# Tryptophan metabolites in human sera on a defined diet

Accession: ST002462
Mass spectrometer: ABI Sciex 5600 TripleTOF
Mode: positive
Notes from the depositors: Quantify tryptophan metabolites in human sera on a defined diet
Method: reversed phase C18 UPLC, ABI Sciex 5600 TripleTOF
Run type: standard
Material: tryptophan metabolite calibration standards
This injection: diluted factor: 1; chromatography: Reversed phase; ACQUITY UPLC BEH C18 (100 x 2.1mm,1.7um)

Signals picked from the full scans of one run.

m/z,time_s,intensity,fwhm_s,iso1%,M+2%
352.356,25,2.2e3,30,-,-
353.361,25,8.9e2,30,-,-
465.504,25,4.7e2,14,-,-
391.334,25,3.9e2,53,-,-
372.151,25,3.8e2,34,-,-
313.185,25,3.2e2,16,-,-
218.891,25,2.5e2,48,-,-
61.012,37,3.1e2,9,-,-
110.019,37,2.6e2,18,-,-
161.029,39,1.2e3,11,-,-
84.966,39,1.1e3,9,-,-
56.968,39,6.3e2,7,-,-
303.921,39,5.2e2,25,-,-
205.109,39,3.5e2,18,-,-
184.905,39,3.2e2,11,-,-
171.015,39,3.2e2,53,-,-
219.923,39,3.0e2,11,-,-
220.206,39,2.8e2,11,-,-
126.971,39,2.8e2,18,-,-
260.969,39,2.6e2,14,-,-
392.336,39,2.5e2,14,-,-
196.935,39,2.5e2,21,-,-
371.148,42,6.4e2,16,-,-
149.039,42,4.2e2,48,-,-
192.181,48,2.1e3,7,-,-
195.934,58,2.4e3,9,-,-
208.968,58,2.0e3,9,-,-
190.954,58,1.4e3,9,23,-
236.966,58,1.2e3,9,17,-
167.935,58,9.0e2,9,-,-
225.984,58,6.4e2,16,-,-
156.982,58,5.9e2,25,-,-
286.956,58,5.3e2,11,-,-
145.968,58,4.7e2,55,-,-
140.107,58,3.9e2,48,-,-
131.981,58,3.4e2,51,-,-
181.952,58,3.2e2,18,-,-
151.937,58,3.0e2,14,-,-
213.947,58,2.9e2,11,-,-
193.938,58,2.8e2,18,-,-
